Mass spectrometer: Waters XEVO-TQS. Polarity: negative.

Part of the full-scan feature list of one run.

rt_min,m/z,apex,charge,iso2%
5.09,119.265,1.6e6,-,-
5.09,88.726,1.2e6,-,-
5.09,479.171,1.1e6,-,-
5.14,137.128,1.7e6,-,-
5.14,146.475,1.5e6,-,-
5.14,135.783,1.2e6,-,-
5.14,256.142,1.1e6,-,-
5.14,241.290,1.1e6,-,-
5.14,264.849,1.0e6,-,-
5.14,208.832,8.6e5,-,-
5.18,498.503,1.7e6,-,-
5.18,232.967,1.5e6,-,-
5.18,123.811,1.4e6,-,-
5.18,88.790,1.2e6,-,-
5.18,498.375,1.1e6,-,-
5.18,196.988,9.6e5,-,-
5.23,155.118,1.6e6,-,-
5.23,89.110,1.6e6,-,-
5.23,253.197,1.4e6,-,-
5.23,200.637,1.3e6,-,-
5.23,187.321,1.2e6,-,-
5.23,227.398,1.0e6,-,-
5.23,227.206,7.6e5,-,-
5.27,178.422,1.6e6,-,-
5.27,128.037,1.6e6,-,-
5.27,264.913,1.3e6,-,-
5.27,256.078,1.1e6,-,-
5.27,96.857,8.3e5,-,-
5.31,168.755,1.5e6,-,-
5.31,498.823,1.5e6,-,-
5.31,499.143,1.5e6,-,-
5.31,135.847,1.5e6,-,-
5.31,200.894,1.5e6,-,-
5.31,209.024,9.5e5,-,-
5.36,92.952,1.7e6,-,-
5.36,150.445,1.6e6,-,-
5.36,498.631,1.4e6,-,-
5.36,114.528,1.1e6,-,-
5.36,292.697,1.0e6,-,-
5.36,156.591,8.4e5,-,-
5.40,168.627,1.4e6,-,-
5.40,292.633,1.2e6,-,-
5.40,151.469,1.0e6,-,-
5.40,241.162,9.8e5,-,-
5.40,152.237,8.8e5,-,-
5.45,194.812,1.4e6,-,-
5.45,197.180,1.3e6,-,-
5.45,232.775,1.1e6,-,-
5.45,166.258,1.1e6,-,-
5.49,269.010,1.2e6,-,-
5.49,127.973,9.5e5,-,-
5.49,92.823,7.3e5,-,-
5.53,449.597,1.5e6,-,-
5.53,233.096,1.5e6,-,-
5.53,200.701,1.2e6,-,-
5.58,136.232,1.5e6,-,-
5.58,154.734,1.2e6,-,-
5.58,92.888,1.2e6,-,-
5.58,340.709,1.1e6,-,-
5.58,128.101,1.1e6,-,-
5.58,136.040,1.0e6,-,-
5.62,208.896,1.4e6,-,-
5.62,477.827,1.3e6,-,-
5.62,115.296,1.2e6,-,-
5.62,284.054,1.1e6,-,-
5.62,283.670,7.5e5,-,-
5.67,194.684,1.3e6,-,-
5.67,498.887,1.3e6,-,-
5.71,89.046,1.5e6,-,-
5.71,226.886,1.3e6,-,-
5.71,341.221,1.1e6,-,-
5.71,123.875,9.0e5,-,-
5.75,120.610,1.7e6,-,-
5.75,157.167,1.4e6,-,-
5.75,135.975,1.2e6,-,-
5.75,266.961,9.4e5,-,-
5.80,498.951,1.5e6,-,-
5.80,154.926,1.4e6,-,-
5.80,498.695,1.1e6,-,-
5.80,341.157,9.9e5,-,-
5.80,196.860,9.4e5,-,-
5.80,125.860,9.3e5,-,-
5.80,241.034,7.7e5,-,-
5.84,169.267,1.2e6,-,-
5.84,498.439,1.2e6,-,-
5.84,199.101,1.1e6,-,-
5.89,265.297,1.2e6,-,-
5.89,255.822,9.1e5,-,-
5.89,240.970,8.5e5,-,-
5.93,194.876,1.6e6,-,-
5.93,156.783,1.2e6,-,-
5.93,200.637,1.2e6,-,-
5.93,195.004,1.2e6,-,-
5.97,195.132,1.5e6,-,-
5.97,117.089,1.5e6,-,-
5.97,498.631,1.5e6,-,-
5.97,120.546,1.4e6,-,-
5.97,255.694,1.2e6,-,-
5.97,88.918,1.2e6,-,-
5.97,451.518,1.1e6,-,-
